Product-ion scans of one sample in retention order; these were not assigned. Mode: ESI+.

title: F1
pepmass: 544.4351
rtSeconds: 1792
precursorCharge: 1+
mz_values: [383.320, 429.508, 430.318, 459.260, 462.483, 481.526, 484.330, 485.300, 487.026, 497.372, 509.525, 517.624, 526.500, 527.468]
intensity_values: [0.203, 0.137, 0.229, 0.135, 0.133, 0.145, 0.158, 0.169, 0.177, 0.179, 0.214, 0.172, 0.559, 1.000]

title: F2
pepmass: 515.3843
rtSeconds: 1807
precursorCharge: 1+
mz_values: [361.313, 389.200, 415.885, 430.179, 441.310, 452.548, 455.374, 457.330, 459.312, 472.128, 497.279, 498.484, 506.490, 507.446]
intensity_values: [0.160, 0.135, 0.142, 0.269, 0.177, 0.148, 0.381, 0.210, 0.153, 0.166, 1.000, 0.501, 0.153, 0.267]

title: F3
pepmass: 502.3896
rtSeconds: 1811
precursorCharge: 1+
mz_values: [283.175, 292.310, 324.063, 331.302, 401.354, 402.180, 417.158, 428.522, 438.982, 442.449, 446.436, 457.462, 484.432, 485.406]
intensity_values: [0.131, 0.158, 0.057, 0.153, 0.060, 0.084, 0.099, 0.121, 0.083, 0.130, 0.065, 0.454, 0.357, 1.000]

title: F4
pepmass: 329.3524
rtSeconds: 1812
mz_values: [98.984, 128.953, 174.992, 176.990, 209.094, 217.050, 226.885, 255.119, 273.112, 273.216, 301.330, 311.165, 311.313, 315.014]
intensity_values: [0.488, 0.061, 0.074, 0.079, 0.067, 0.266, 0.065, 0.049, 1.000, 0.054, 0.232, 0.232, 0.134, 0.056]

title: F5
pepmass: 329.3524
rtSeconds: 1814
mz_values: [175.026, 209.119, 217.030, 250.994, 252.986, 255.163, 268.237, 269.166, 273.087, 274.193, 283.211, 301.305, 311.287, 312.263]
intensity_values: [0.096, 0.147, 0.491, 0.328, 0.680, 0.076, 0.126, 0.126, 1.000, 0.183, 0.127, 0.383, 0.493, 0.161]

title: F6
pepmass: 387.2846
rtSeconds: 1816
mz_values: [158.901, 195.139, 221.190, 233.291, 255.136, 287.311, 329.091, 331.307, 341.404, 343.247, 351.426, 370.447, 378.432, 385.413]
intensity_values: [0.641, 0.227, 0.307, 0.235, 0.320, 0.492, 0.428, 1.000, 0.665, 0.502, 0.521, 0.346, 0.641, 0.584]

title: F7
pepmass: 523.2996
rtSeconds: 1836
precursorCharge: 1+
mz_values: [116.999, 193.053, 221.073, 297.212, 309.155, 311.165, 323.330, 325.159, 401.206, 445.246, 505.330]
intensity_values: [0.151, 0.117, 0.116, 0.028, 0.097, 0.021, 0.022, 0.452, 1.000, 0.039, 0.047]

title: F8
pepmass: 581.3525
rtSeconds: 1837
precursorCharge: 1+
mz_values: [313.230, 495.773, 496.729, 518.441, 521.502, 523.494, 525.237, 526.208, 536.763, 551.024, 554.554, 563.602, 564.580, 572.753]
intensity_values: [0.177, 0.148, 0.126, 0.155, 0.400, 0.249, 1.000, 0.270, 0.120, 0.163, 0.135, 0.594, 0.278, 0.180]

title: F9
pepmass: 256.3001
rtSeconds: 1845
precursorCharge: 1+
mz_values: [57.061, 98.037, 131.003, 156.118, 184.060, 196.151, 200.055, 201.083, 202.123, 210.204, 213.032, 214.092, 215.043, 239.195]
intensity_values: [0.186, 0.195, 0.194, 0.646, 0.320, 0.764, 0.304, 0.487, 0.426, 0.378, 0.299, 0.945, 0.172, 1.000]

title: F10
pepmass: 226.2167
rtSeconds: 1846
mz_values: [86.091, 94.052, 100.109, 138.004, 150.038, 152.125, 166.187, 169.056, 179.156, 184.177, 192.186, 193.207, 208.237, 209.245]
intensity_values: [0.427, 0.116, 0.093, 0.079, 0.139, 0.114, 0.453, 0.128, 0.099, 0.194, 0.212, 0.134, 1.000, 0.150]

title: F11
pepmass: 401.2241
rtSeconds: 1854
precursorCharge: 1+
mz_values: [128.953, 283.264, 289.099, 290.102, 311.294, 312.298, 313.301, 345.161, 346.164, 401.224]
intensity_values: [0.027, 0.118, 0.219, 0.160, 0.161, 0.390, 0.099, 0.792, 1.000, 0.725]

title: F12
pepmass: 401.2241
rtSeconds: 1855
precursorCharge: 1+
mz_values: [98.973, 193.227, 261.283, 283.317, 312.357, 318.182, 339.374, 341.730, 342.969, 345.335, 346.257, 347.235, 366.388, 383.432]
intensity_values: [0.065, 0.054, 0.048, 0.276, 1.000, 0.083, 0.117, 0.051, 0.089, 0.772, 0.970, 0.122, 0.059, 0.076]

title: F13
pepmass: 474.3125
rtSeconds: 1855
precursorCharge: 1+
mz_values: [96.127, 109.102, 128.953, 139.074, 195.138, 215.237, 278.797, 306.124, 325.310, 353.409, 362.188, 418.253, 419.668, 447.868]
intensity_values: [0.024, 0.029, 0.043, 0.025, 0.478, 0.025, 0.029, 0.100, 0.257, 0.023, 1.000, 0.277, 0.025, 0.022]

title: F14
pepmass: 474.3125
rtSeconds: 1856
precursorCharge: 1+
mz_values: [325.316, 362.240, 388.932, 417.238, 418.282, 456.438, 457.349, 458.182, 465.328]
intensity_values: [0.162, 0.074, 0.029, 0.061, 1.000, 0.101, 0.567, 0.022, 0.021]

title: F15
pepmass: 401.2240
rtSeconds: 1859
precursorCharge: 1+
mz_values: [128.953, 311.294, 312.298, 345.162, 383.333, 401.224]
intensity_values: [0.013, 0.496, 0.152, 0.232, 0.011, 1.000]

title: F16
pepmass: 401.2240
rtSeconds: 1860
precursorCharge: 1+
mz_values: [193.129, 201.212, 257.173, 300.207, 311.336, 312.306, 323.305, 341.155, 345.184, 346.332, 355.373, 383.380, 384.365]
intensity_values: [0.034, 0.021, 0.022, 0.021, 1.000, 0.374, 0.021, 0.026, 0.400, 0.042, 0.027, 0.188, 0.045]

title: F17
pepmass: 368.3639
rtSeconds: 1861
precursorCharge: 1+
mz_values: [106.065, 111.058, 253.284, 266.167, 286.939, 298.306, 308.367, 309.325, 324.366, 327.258, 340.407, 341.406, 350.435, 351.359]
intensity_values: [0.030, 0.022, 0.029, 0.028, 0.026, 0.026, 0.048, 0.039, 0.025, 0.059, 1.000, 0.100, 0.340, 0.108]

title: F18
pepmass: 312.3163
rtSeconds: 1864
mz_values: [213.240, 227.016, 228.163, 242.290, 277.328, 295.324, 296.315]
intensity_values: [0.029, 0.033, 0.021, 0.045, 0.424, 1.000, 0.023]

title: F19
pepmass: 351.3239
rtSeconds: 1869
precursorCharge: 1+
mz_values: [81.077, 111.126, 137.119, 155.090, 205.240, 211.120, 225.255, 265.826, 270.166, 277.303, 291.294, 293.301, 295.365, 333.388]
intensity_values: [0.091, 0.075, 0.085, 0.088, 0.078, 0.101, 0.138, 0.103, 0.074, 0.093, 0.151, 0.172, 0.067, 1.000]

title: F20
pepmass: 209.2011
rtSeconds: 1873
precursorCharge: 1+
mz_values: [128.964, 133.026, 135.055, 139.021, 149.095, 150.017, 151.160, 152.075, 153.169, 168.002, 181.149, 182.226, 191.177, 192.074]
intensity_values: [0.043, 0.058, 0.110, 0.066, 0.196, 0.058, 0.025, 0.046, 0.093, 0.119, 0.040, 0.135, 1.000, 0.062]

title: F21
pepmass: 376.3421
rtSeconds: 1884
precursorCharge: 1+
mz_values: [122.002, 128.954, 178.207, 267.843, 299.254, 302.186]
intensity_values: [0.473, 1.000, 0.478, 0.554, 0.487, 0.690]

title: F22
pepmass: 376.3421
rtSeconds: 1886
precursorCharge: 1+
mz_values: [95.055, 133.033, 151.081, 152.115, 250.025, 259.284, 291.092, 313.367, 317.212, 321.375, 331.372, 341.368, 358.421, 359.411]
intensity_values: [0.034, 0.036, 0.064, 0.043, 0.027, 0.054, 0.042, 0.054, 0.081, 0.035, 0.029, 0.070, 0.118, 1.000]

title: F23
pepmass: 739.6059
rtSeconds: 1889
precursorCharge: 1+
mz_values: [399.345, 556.562, 607.534, 609.515, 641.576, 654.397, 665.671, 679.593, 680.650, 681.883, 696.004, 709.341, 721.553, 722.240]
intensity_values: [0.512, 0.300, 0.206, 0.251, 0.292, 0.450, 0.889, 0.287, 0.774, 0.368, 0.244, 0.262, 1.000, 0.493]

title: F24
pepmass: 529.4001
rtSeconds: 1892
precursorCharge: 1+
mz_values: [323.285, 336.290, 428.279, 442.334, 455.262, 456.290, 471.411, 473.380, 485.935, 493.422, 494.369, 499.345, 511.428, 512.454]
intensity_values: [0.117, 0.132, 0.144, 0.134, 0.382, 0.122, 0.212, 0.898, 0.181, 0.331, 0.323, 0.768, 1.000, 0.437]

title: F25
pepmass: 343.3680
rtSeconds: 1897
mz_values: [81.015, 95.062, 96.106, 97.116, 98.082, 109.032, 123.083, 138.105, 240.256, 285.312, 287.315, 311.273, 325.385, 343.363]
intensity_values: [0.129, 0.126, 0.065, 0.072, 0.113, 0.096, 0.079, 0.082, 0.094, 0.100, 0.740, 0.184, 0.261, 1.000]

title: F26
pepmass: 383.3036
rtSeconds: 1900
mz_values: [155.168, 193.180, 211.253, 228.211, 245.189, 253.140, 301.258, 317.373, 323.185, 338.323, 341.283, 355.433, 365.266, 366.399]
intensity_values: [0.061, 0.088, 0.066, 0.073, 0.060, 0.120, 0.078, 0.061, 0.443, 0.049, 0.152, 0.154, 1.000, 0.151]

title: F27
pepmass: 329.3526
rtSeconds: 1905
mz_values: [98.984, 128.952, 139.923, 155.805, 174.992, 176.990, 223.797, 224.894, 259.056, 261.321, 269.967, 282.163]
intensity_values: [1.000, 0.136, 0.087, 0.082, 0.292, 0.165, 0.096, 0.095, 0.091, 0.076, 0.074, 0.086]

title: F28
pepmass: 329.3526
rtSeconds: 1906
mz_values: [161.111, 177.060, 187.168, 209.138, 245.044, 251.087, 253.002, 255.240, 269.185, 273.249, 287.152, 311.207, 312.211, 329.357]
intensity_values: [0.159, 0.112, 0.110, 0.139, 0.136, 0.545, 1.000, 0.095, 0.095, 0.170, 0.085, 0.801, 0.327, 0.405]

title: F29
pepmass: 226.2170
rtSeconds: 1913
mz_values: [72.097, 127.011, 140.169, 141.154, 143.034, 150.142, 166.153, 167.172, 167.943, 168.842, 190.208, 192.922, 208.236, 209.239]
intensity_values: [0.157, 0.290, 0.215, 0.420, 0.192, 0.371, 0.570, 0.670, 0.142, 0.143, 0.154, 0.314, 1.000, 0.925]

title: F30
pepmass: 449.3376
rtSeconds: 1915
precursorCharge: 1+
mz_values: [139.051, 223.222, 291.243, 365.061, 389.231, 391.343, 392.190, 393.333, 405.157, 413.401, 414.443, 421.358, 431.434, 432.329]
intensity_values: [0.069, 0.058, 0.067, 0.090, 0.244, 0.213, 0.103, 0.468, 0.095, 0.116, 0.055, 0.103, 1.000, 0.143]

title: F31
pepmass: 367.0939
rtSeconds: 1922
mz_values: [101.874, 103.900, 109.101, 111.118, 123.117, 128.953, 135.117, 139.073, 237.092, 255.102, 293.153, 311.164, 349.216, 349.350]
intensity_values: [0.022, 0.026, 0.030, 0.029, 0.054, 0.044, 0.036, 0.069, 0.072, 0.095, 0.176, 0.109, 1.000, 0.041]

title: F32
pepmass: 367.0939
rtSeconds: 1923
mz_values: [123.062, 139.085, 165.134, 167.097, 254.322, 255.110, 279.297, 293.283, 307.176, 309.041, 311.216, 331.382, 340.234, 349.324]
intensity_values: [0.047, 0.033, 0.023, 0.054, 0.027, 0.072, 0.024, 0.056, 0.034, 0.292, 0.215, 0.059, 0.074, 1.000]

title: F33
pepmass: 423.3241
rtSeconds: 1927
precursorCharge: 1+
mz_values: [240.998, 323.315, 339.228, 349.386, 363.346, 365.204, 366.328, 375.452, 377.451, 378.331, 381.229, 387.344, 405.393, 406.351]
intensity_values: [0.050, 0.049, 0.060, 0.056, 0.061, 0.084, 0.126, 0.079, 0.091, 0.104, 0.072, 0.067, 1.000, 0.109]

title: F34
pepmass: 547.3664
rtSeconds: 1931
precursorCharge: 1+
mz_values: [320.258, 404.340, 467.514, 469.441, 473.470, 487.362, 488.133, 489.433, 490.383, 501.605, 513.723, 525.514, 529.541, 530.608]
intensity_values: [0.073, 0.089, 0.102, 0.115, 0.072, 0.099, 0.139, 0.201, 0.071, 0.096, 0.143, 0.073, 1.000, 0.517]

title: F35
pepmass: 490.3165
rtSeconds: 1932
mz_values: [234.157, 321.125, 322.130, 377.188, 378.191, 433.250, 434.253, 490.316]
intensity_values: [0.024, 0.075, 0.060, 0.411, 1.000, 0.079, 0.602, 0.136]

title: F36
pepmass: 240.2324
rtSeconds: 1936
mz_values: [83.072, 126.169, 139.085, 155.139, 156.089, 164.161, 166.182, 180.162, 181.198, 194.183, 195.184, 197.175, 222.242, 223.143]
intensity_values: [0.302, 0.276, 0.261, 0.301, 0.284, 0.279, 0.259, 0.802, 0.718, 0.271, 0.584, 0.315, 1.000, 0.658]

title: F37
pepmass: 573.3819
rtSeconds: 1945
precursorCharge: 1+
mz_values: [181.083, 385.352, 403.359, 461.263, 479.321, 488.654, 489.333, 492.570, 512.494, 513.251, 515.369, 531.290, 555.419, 556.427]
intensity_values: [0.094, 0.104, 0.131, 0.112, 0.100, 0.126, 0.220, 0.103, 0.114, 0.333, 0.724, 0.119, 1.000, 0.337]

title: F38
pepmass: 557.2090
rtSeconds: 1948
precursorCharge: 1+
mz_values: [183.123, 340.095, 472.254, 538.798, 540.145]
intensity_values: [0.121, 0.109, 0.025, 0.051, 1.000]

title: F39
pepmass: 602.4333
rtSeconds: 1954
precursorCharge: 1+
mz_values: [318.144, 408.471, 515.392, 525.252, 526.568, 539.501, 542.323, 544.667, 555.354, 557.602, 566.728, 584.575, 585.591, 593.658]
intensity_values: [0.163, 0.163, 0.761, 0.165, 0.356, 0.186, 0.401, 0.251, 0.239, 0.329, 0.201, 1.000, 0.589, 0.400]

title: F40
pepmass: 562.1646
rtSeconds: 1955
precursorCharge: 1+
mz_values: [198.189, 274.220, 299.010, 361.285, 362.288, 403.202, 404.207, 405.208, 459.266, 460.269, 461.272, 516.334, 517.335, 562.164]
intensity_values: [0.038, 0.030, 0.032, 1.000, 0.236, 0.134, 0.415, 0.096, 0.107, 0.515, 0.131, 0.164, 0.093, 0.286]

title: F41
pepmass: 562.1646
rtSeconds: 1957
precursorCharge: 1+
mz_values: [361.309, 362.300, 502.436, 515.590, 516.420, 517.382, 543.461, 544.614]
intensity_values: [0.372, 0.094, 0.027, 0.073, 0.854, 1.000, 0.078, 0.082]

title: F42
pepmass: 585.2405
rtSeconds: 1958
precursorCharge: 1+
mz_values: [300.836, 384.782, 421.173, 447.526, 465.308, 480.334, 498.448, 509.660, 522.566, 525.521, 527.385, 540.512, 567.364, 568.605]
intensity_values: [0.564, 0.100, 0.147, 0.090, 0.145, 0.107, 0.095, 0.128, 0.169, 0.107, 0.409, 0.181, 1.000, 0.574]

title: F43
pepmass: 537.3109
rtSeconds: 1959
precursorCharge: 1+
mz_values: [282.116, 300.208, 339.338, 349.689, 393.389, 436.477, 459.482, 474.683, 477.446, 479.404, 504.212, 518.469, 520.400, 521.373]
intensity_values: [0.099, 0.159, 0.096, 0.067, 0.058, 0.054, 0.059, 0.061, 0.116, 0.117, 0.545, 0.101, 1.000, 0.121]

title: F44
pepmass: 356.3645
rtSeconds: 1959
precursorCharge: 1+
mz_values: [90.055, 292.887, 295.299, 300.325, 318.004, 324.326, 338.343, 338.380]
intensity_values: [0.709, 0.354, 0.717, 0.692, 0.363, 0.640, 1.000, 0.292]

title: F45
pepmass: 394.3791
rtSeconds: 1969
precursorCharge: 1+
mz_values: [139.076, 169.187, 209.111, 249.287, 253.292, 282.277, 334.390, 336.303, 337.300, 349.326, 359.387, 363.440, 366.454, 377.419]
intensity_values: [0.111, 0.072, 0.075, 0.116, 0.090, 0.091, 0.285, 0.262, 0.112, 0.367, 0.134, 0.102, 0.219, 1.000]

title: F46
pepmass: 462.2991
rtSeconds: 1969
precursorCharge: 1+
mz_values: [120.982, 121.977, 137.001, 138.993, 148.988, 162.009, 163.004, 178.027, 179.035]
intensity_values: [0.130, 0.033, 0.281, 0.290, 0.054, 1.000, 0.448, 0.728, 0.608]

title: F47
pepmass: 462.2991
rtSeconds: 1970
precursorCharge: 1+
mz_values: [120.950, 121.955, 136.874, 161.916, 162.895, 177.940, 178.979, 319.273, 404.305, 445.284]
intensity_values: [0.037, 0.021, 0.208, 0.425, 0.027, 1.000, 0.130, 0.121, 0.023, 0.176]

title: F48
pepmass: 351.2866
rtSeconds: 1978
mz_values: [95.124, 123.054, 125.139, 151.131, 165.148, 181.085, 221.222, 291.231, 295.209, 315.307, 323.345, 333.342, 334.414, 349.316]
intensity_values: [0.062, 0.097, 0.069, 0.105, 0.072, 0.054, 0.059, 0.159, 0.077, 0.167, 0.114, 1.000, 0.079, 0.153]

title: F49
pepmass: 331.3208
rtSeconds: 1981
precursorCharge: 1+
mz_values: [71.099, 75.046, 92.998, 107.107, 121.076, 148.972, 163.135, 169.203, 191.162, 253.087, 261.293, 271.301, 275.305, 313.320]
intensity_values: [0.036, 0.224, 1.000, 0.085, 0.046, 0.037, 0.047, 0.059, 0.051, 0.147, 0.031, 0.067, 0.039, 0.660]

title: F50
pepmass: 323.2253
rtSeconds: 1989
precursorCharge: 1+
mz_values: [95.085, 109.101, 123.117, 139.112, 165.166, 207.240, 264.986, 265.257, 266.110, 271.896, 305.282, 323.225]
intensity_values: [0.010, 0.012, 0.012, 0.005, 0.006, 0.006, 0.008, 0.005, 0.005, 0.006, 0.005, 1.000]

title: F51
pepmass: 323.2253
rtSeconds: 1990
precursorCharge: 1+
mz_values: [123.111, 137.152, 155.144, 165.106, 179.194, 211.233, 225.158, 239.280, 247.285, 249.263, 265.334, 267.299, 305.305, 306.222]
intensity_values: [0.118, 0.071, 0.070, 0.117, 0.135, 0.142, 0.071, 0.134, 0.059, 0.088, 0.103, 0.101, 1.000, 0.188]

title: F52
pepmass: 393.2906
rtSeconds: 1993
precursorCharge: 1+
mz_values: [71.094, 113.152, 114.030, 148.960, 150.010, 150.949, 166.959, 167.969, 263.199, 279.028, 280.191, 281.157, 335.358, 375.431]
intensity_values: [0.151, 0.308, 0.188, 0.895, 0.671, 0.499, 0.166, 0.167, 0.201, 0.176, 0.792, 1.000, 0.130, 0.297]

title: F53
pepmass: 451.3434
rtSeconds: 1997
mz_values: [123.086, 223.235, 270.321, 283.247, 329.208, 339.335, 369.343, 389.385, 391.257, 392.330, 395.314, 415.468, 433.433, 434.276]
intensity_values: [0.080, 0.064, 0.080, 0.070, 0.115, 0.062, 0.118, 0.057, 0.258, 0.256, 0.061, 0.152, 1.000, 0.236]

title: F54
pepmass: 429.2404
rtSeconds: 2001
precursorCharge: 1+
mz_values: [151.154, 209.012, 303.270, 309.324, 318.981, 331.393, 341.134, 342.081, 358.972, 369.298, 371.102, 373.404, 401.981, 411.216]
intensity_values: [0.096, 0.189, 0.124, 0.136, 1.000, 0.122, 0.852, 0.125, 0.275, 0.128, 0.401, 0.143, 0.178, 0.890]

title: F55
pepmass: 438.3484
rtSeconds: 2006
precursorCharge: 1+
mz_values: [140.102, 352.951, 382.331, 383.307, 391.777, 392.401, 393.313, 394.138, 420.427, 421.360]
intensity_values: [0.026, 0.021, 0.038, 0.022, 0.040, 0.184, 1.000, 0.024, 0.183, 0.158]

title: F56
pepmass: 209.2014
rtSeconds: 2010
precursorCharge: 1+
mz_values: [120.947, 123.853, 135.082, 137.042, 149.014, 150.050, 152.974, 163.129, 167.066, 167.905, 168.837, 182.197, 191.113, 193.166]
intensity_values: [0.033, 0.030, 0.032, 0.070, 0.308, 0.035, 0.022, 0.152, 0.108, 0.025, 0.030, 0.134, 1.000, 0.031]

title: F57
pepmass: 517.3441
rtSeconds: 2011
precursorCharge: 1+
mz_values: [255.116, 331.146, 387.208, 405.219, 443.271, 461.282, 499.330, 517.343]
intensity_values: [0.021, 0.172, 1.000, 0.322, 0.656, 0.577, 0.054, 0.232]

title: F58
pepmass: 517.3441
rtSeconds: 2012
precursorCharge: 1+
mz_values: [387.176, 405.195, 443.371, 461.288, 499.435, 517.340]
intensity_values: [0.046, 0.069, 0.162, 1.000, 0.134, 0.035]

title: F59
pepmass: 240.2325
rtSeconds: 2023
mz_values: [86.123, 100.130, 150.190, 152.137, 153.176, 180.144, 181.170, 195.176, 198.995, 205.210, 207.177, 208.086, 222.145, 223.233]
intensity_values: [0.470, 0.525, 0.132, 0.337, 0.177, 0.317, 0.570, 0.200, 0.267, 0.231, 0.165, 0.183, 1.000, 0.390]

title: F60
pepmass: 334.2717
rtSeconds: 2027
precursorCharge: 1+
mz_values: [131.046, 135.032, 137.069, 151.117, 176.104, 218.058, 249.971, 264.106, 273.303, 288.286, 292.329, 293.039, 306.335, 317.293]
intensity_values: [0.242, 0.108, 0.237, 0.098, 0.178, 0.155, 0.119, 0.126, 0.173, 0.580, 0.527, 0.240, 0.276, 1.000]

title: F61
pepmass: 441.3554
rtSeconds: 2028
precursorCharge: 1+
mz_values: [269.178, 283.240, 297.159, 299.279, 311.291, 315.279, 339.348, 355.293, 357.366, 367.382, 381.346, 385.295, 395.253, 423.415]
intensity_values: [0.039, 0.047, 0.065, 0.069, 0.051, 0.031, 0.076, 0.073, 0.045, 0.073, 0.061, 1.000, 0.052, 0.134]

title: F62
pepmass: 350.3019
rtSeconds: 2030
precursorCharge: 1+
mz_values: [90.905, 95.886, 118.001, 128.953, 230.014, 247.836, 257.285, 320.292, 332.222]
intensity_values: [0.070, 0.084, 0.069, 0.185, 0.080, 0.087, 0.088, 1.000, 0.079]

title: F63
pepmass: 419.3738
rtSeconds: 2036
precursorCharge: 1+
mz_values: [115.073, 131.001, 133.053, 149.017, 155.135, 167.055, 275.232, 308.845, 327.321, 345.404, 363.376, 371.422, 383.389, 401.410]
intensity_values: [0.044, 0.294, 0.067, 0.547, 0.039, 0.429, 0.042, 0.037, 0.480, 0.130, 0.040, 0.093, 0.096, 1.000]

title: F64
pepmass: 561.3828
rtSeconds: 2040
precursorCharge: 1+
mz_values: [307.248, 363.361, 441.349, 443.736, 477.366, 499.007, 501.654, 503.500, 504.533, 516.571, 523.260, 543.554, 544.588, 549.858]
intensity_values: [0.089, 0.116, 0.180, 0.115, 0.099, 0.118, 0.370, 0.351, 0.131, 0.181, 0.123, 1.000, 0.141, 0.100]

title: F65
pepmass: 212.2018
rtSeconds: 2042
mz_values: [100.112, 119.061, 141.128, 152.143, 153.139, 154.160, 167.990, 212.201]
intensity_values: [0.009, 0.007, 0.007, 0.007, 0.015, 0.007, 0.007, 1.000]

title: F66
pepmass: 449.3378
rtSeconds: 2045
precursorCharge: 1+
mz_values: [181.206, 361.424, 367.235, 376.338, 387.376, 391.293, 392.261, 393.293, 403.314, 404.368, 405.223, 407.384, 431.458, 432.461]
intensity_values: [0.111, 0.085, 0.067, 0.072, 0.089, 0.152, 0.070, 0.105, 0.105, 0.180, 0.072, 0.081, 1.000, 0.117]

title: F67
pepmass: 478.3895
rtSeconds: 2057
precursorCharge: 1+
mz_values: [300.324, 301.221, 335.356, 349.151, 391.461, 392.990, 415.303, 418.320, 419.281, 433.466, 435.363, 460.464, 461.461, 469.153]
intensity_values: [0.622, 0.176, 0.160, 0.120, 0.147, 0.159, 0.159, 0.142, 0.171, 0.159, 0.128, 0.868, 1.000, 0.152]

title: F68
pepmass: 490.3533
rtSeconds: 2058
mz_values: [151.150, 329.302, 371.313, 405.135, 430.337, 432.423, 433.413, 455.427, 472.386, 473.430, 482.122]
intensity_values: [0.039, 0.091, 0.029, 0.052, 0.020, 0.035, 0.047, 0.170, 0.221, 1.000, 0.035]

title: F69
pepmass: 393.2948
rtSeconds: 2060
mz_values: [113.104, 114.085, 148.978, 150.088, 150.962, 262.255, 263.220, 280.215, 281.165, 333.374, 335.405, 351.376, 375.418, 376.290]
intensity_values: [0.122, 0.113, 0.392, 0.354, 0.345, 0.072, 0.108, 0.310, 0.603, 0.078, 0.294, 0.084, 1.000, 0.375]

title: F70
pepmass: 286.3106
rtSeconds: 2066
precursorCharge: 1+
mz_values: [69.094, 175.222, 199.003, 204.901, 223.117, 226.979, 227.976, 228.862, 244.064, 254.011, 258.168, 268.271, 269.217, 276.792]
intensity_values: [0.052, 0.091, 0.062, 0.113, 0.108, 0.244, 0.070, 0.093, 0.142, 0.067, 0.071, 1.000, 0.671, 0.076]

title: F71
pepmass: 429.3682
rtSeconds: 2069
mz_values: [289.269, 297.107, 310.266, 311.360, 319.023, 341.045, 342.149, 345.125, 359.155, 371.096, 373.416, 394.208, 401.987, 411.417]
intensity_values: [0.095, 0.160, 0.104, 0.225, 0.706, 1.000, 0.256, 0.160, 0.216, 0.499, 0.126, 0.100, 0.266, 0.743]

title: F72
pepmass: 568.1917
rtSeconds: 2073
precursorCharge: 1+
mz_values: [371.160, 492.543, 505.483, 507.505, 508.509, 510.176, 511.256, 512.652, 519.185, 523.647, 533.566, 549.660, 550.557, 551.587]
intensity_values: [0.387, 0.050, 0.071, 0.147, 0.064, 0.113, 0.051, 0.053, 1.000, 0.072, 0.049, 0.138, 0.136, 0.258]

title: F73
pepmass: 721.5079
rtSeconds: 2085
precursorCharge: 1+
mz_values: [183.981, 185.184, 538.505, 606.811, 636.728, 639.475, 645.453, 661.476, 662.527, 663.635, 675.636, 686.989, 702.931, 704.715]
intensity_values: [1.000, 0.210, 0.244, 0.201, 0.717, 0.426, 0.264, 0.258, 0.482, 0.221, 0.187, 0.200, 0.329, 0.351]

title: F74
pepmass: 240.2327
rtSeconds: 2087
mz_values: [73.068, 100.051, 122.020, 141.176, 154.157, 164.162, 165.134, 180.105, 194.233, 195.242, 206.175, 208.250, 222.273, 223.265]
intensity_values: [0.147, 0.408, 0.122, 0.199, 0.137, 0.192, 0.202, 0.441, 0.352, 0.235, 0.135, 0.335, 0.789, 1.000]

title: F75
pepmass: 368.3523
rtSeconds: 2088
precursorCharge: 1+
mz_values: [106.037, 270.339, 282.329, 283.888, 293.901, 298.274, 309.050, 310.329, 311.289, 339.215, 340.370, 341.240, 350.324, 351.333]
intensity_values: [0.039, 0.073, 0.179, 0.037, 0.035, 0.492, 0.036, 0.309, 0.030, 0.033, 1.000, 0.052, 0.852, 0.163]

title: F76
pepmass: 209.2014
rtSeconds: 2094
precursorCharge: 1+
mz_values: [125.134, 133.013, 135.088, 149.111, 153.102, 163.092, 167.120, 168.002, 181.164, 182.216, 187.036, 191.081, 192.183, 194.021]
intensity_values: [0.056, 0.064, 0.093, 0.306, 0.043, 0.064, 0.195, 0.090, 0.078, 0.240, 0.038, 1.000, 0.063, 0.048]

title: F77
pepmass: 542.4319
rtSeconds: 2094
mz_values: [102.091, 123.117, 124.120, 283.264, 284.267, 285.270, 300.291, 301.294, 340.321, 341.324, 342.327, 367.339, 368.344, 542.431]
intensity_values: [0.049, 0.285, 0.187, 0.080, 0.141, 0.092, 0.028, 0.028, 0.453, 0.876, 1.000, 0.033, 0.044, 0.367]

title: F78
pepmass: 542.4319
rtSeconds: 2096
mz_values: [284.321, 285.353, 340.411, 341.390, 342.401, 367.439, 457.315, 481.809, 487.478, 495.455, 499.531, 507.544, 524.588, 525.471]
intensity_values: [0.052, 0.091, 0.537, 0.943, 1.000, 0.032, 0.033, 0.037, 0.069, 0.108, 0.042, 0.106, 0.091, 0.271]

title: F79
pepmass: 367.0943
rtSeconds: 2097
mz_values: [123.032, 137.080, 181.063, 195.232, 213.123, 226.267, 237.176, 243.306, 255.204, 309.018, 311.169, 339.269, 340.067, 349.276]
intensity_values: [0.079, 0.054, 0.057, 0.039, 0.045, 0.037, 0.043, 0.064, 0.110, 1.000, 0.194, 0.056, 0.264, 0.920]

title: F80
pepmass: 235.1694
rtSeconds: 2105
mz_values: [95.081, 113.067, 118.063, 121.079, 123.054, 139.035, 151.132, 175.156, 179.065, 189.137, 191.048, 207.256, 217.163, 218.028]
intensity_values: [0.049, 0.022, 1.000, 0.062, 0.045, 0.028, 0.164, 0.076, 0.190, 0.031, 0.067, 0.043, 0.318, 0.063]

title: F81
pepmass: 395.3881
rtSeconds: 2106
mz_values: [109.043, 111.114, 123.098, 137.051, 149.184, 151.174, 191.158, 233.180, 307.380, 335.304, 353.227, 359.330, 377.366, 378.398]
intensity_values: [0.135, 0.112, 0.120, 0.117, 0.097, 0.162, 0.136, 0.101, 0.102, 0.193, 0.086, 0.250, 1.000, 0.189]

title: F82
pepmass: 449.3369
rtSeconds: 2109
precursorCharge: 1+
mz_values: [191.163, 291.178, 313.801, 323.276, 339.265, 347.111, 365.204, 391.391, 404.356, 407.463, 428.277, 431.518, 432.453, 433.192]
intensity_values: [0.038, 0.073, 0.042, 0.036, 0.040, 0.056, 0.047, 0.120, 0.049, 0.115, 0.035, 1.000, 0.123, 0.036]

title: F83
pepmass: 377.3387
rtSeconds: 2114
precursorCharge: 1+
mz_values: [93.120, 161.100, 165.130, 177.139, 179.089, 195.152, 253.234, 265.208, 293.186, 317.299, 319.281, 331.321, 359.394, 360.271]
intensity_values: [0.114, 0.066, 0.081, 0.122, 0.082, 0.151, 0.136, 0.073, 0.300, 0.150, 0.222, 0.106, 1.000, 0.293]

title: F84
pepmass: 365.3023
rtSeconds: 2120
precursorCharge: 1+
mz_values: [83.059, 137.162, 165.165, 193.111, 203.065, 229.211, 265.285, 305.168, 307.306, 309.358, 323.356, 329.296, 347.386, 348.211]
intensity_values: [0.079, 0.071, 0.087, 0.087, 0.065, 0.113, 0.110, 0.124, 0.096, 0.094, 0.147, 0.412, 1.000, 0.119]

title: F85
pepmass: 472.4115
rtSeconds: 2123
mz_values: [311.221, 374.463, 386.363, 387.355, 400.276, 409.660, 413.362, 414.324, 416.439, 417.281, 427.322, 437.529, 453.797, 455.467]
intensity_values: [0.130, 0.147, 0.362, 0.234, 0.166, 0.158, 0.134, 0.127, 0.341, 1.000, 0.202, 0.195, 0.138, 0.663]

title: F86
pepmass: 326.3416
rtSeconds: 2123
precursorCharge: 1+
mz_values: [97.025, 98.984, 100.947, 128.954, 133.086, 164.920, 192.230, 204.200, 224.801, 224.978, 233.037, 266.988, 278.153, 326.342]
intensity_values: [0.019, 0.177, 0.019, 0.026, 0.028, 0.057, 0.021, 0.020, 0.021, 0.025, 0.026, 0.029, 0.026, 1.000]

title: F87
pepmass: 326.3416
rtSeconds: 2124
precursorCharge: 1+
mz_values: [133.100, 175.035, 177.157, 215.182, 221.261, 240.199, 245.107, 251.002, 258.272, 267.104, 281.287, 292.252, 309.339, 310.301]
intensity_values: [0.309, 0.117, 0.103, 0.056, 0.096, 0.067, 0.056, 1.000, 0.050, 0.223, 0.110, 0.047, 0.324, 0.056]

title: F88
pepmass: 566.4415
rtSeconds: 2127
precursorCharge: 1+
mz_values: [369.390, 481.297, 482.301, 485.380, 506.345, 507.431, 508.554, 511.353, 521.559, 530.534, 531.486, 548.543, 549.586, 557.826]
intensity_values: [1.000, 0.063, 0.028, 0.039, 0.045, 0.031, 0.085, 0.032, 0.059, 0.032, 0.052, 0.177, 0.122, 0.035]

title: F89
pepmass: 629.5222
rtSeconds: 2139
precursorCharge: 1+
mz_values: [140.107, 363.274, 388.281, 431.336, 444.344, 461.334, 475.399, 487.399, 500.407, 517.397, 543.461, 557.477, 614.499, 629.522]
intensity_values: [0.062, 0.169, 0.073, 0.817, 0.035, 0.067, 0.500, 0.083, 0.046, 0.574, 0.197, 0.056, 0.046, 1.000]

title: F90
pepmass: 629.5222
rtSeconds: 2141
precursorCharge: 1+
mz_values: [364.345, 431.432, 461.425, 475.487, 487.494, 517.484, 518.604, 543.560]
intensity_values: [0.037, 0.212, 0.060, 0.067, 0.071, 1.000, 0.026, 0.168]

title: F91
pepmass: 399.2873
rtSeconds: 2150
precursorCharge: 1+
mz_values: [129.073, 199.048, 217.174, 251.210, 255.207, 299.179, 311.205, 313.845, 339.421, 341.241, 343.312, 367.444, 381.432, 382.358]
intensity_values: [0.061, 0.114, 0.029, 0.050, 0.235, 1.000, 0.087, 0.026, 0.072, 0.031, 0.058, 0.032, 0.486, 0.089]

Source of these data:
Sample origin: Homo sapiens
Instrument: LTQ Orbitrap Velos
Preparation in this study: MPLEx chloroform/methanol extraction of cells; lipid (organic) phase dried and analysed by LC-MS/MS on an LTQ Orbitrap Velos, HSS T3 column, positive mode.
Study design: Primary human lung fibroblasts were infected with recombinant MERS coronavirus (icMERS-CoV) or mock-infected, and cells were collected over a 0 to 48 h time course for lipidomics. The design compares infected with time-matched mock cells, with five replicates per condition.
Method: lipidomics LC-MS/MS, positive mode, HSS T3, LTQ Orbitrap Velos
Material: primary lung fibroblasts
Time: 48 h
Treatment: icMERS-CoV infection
Study: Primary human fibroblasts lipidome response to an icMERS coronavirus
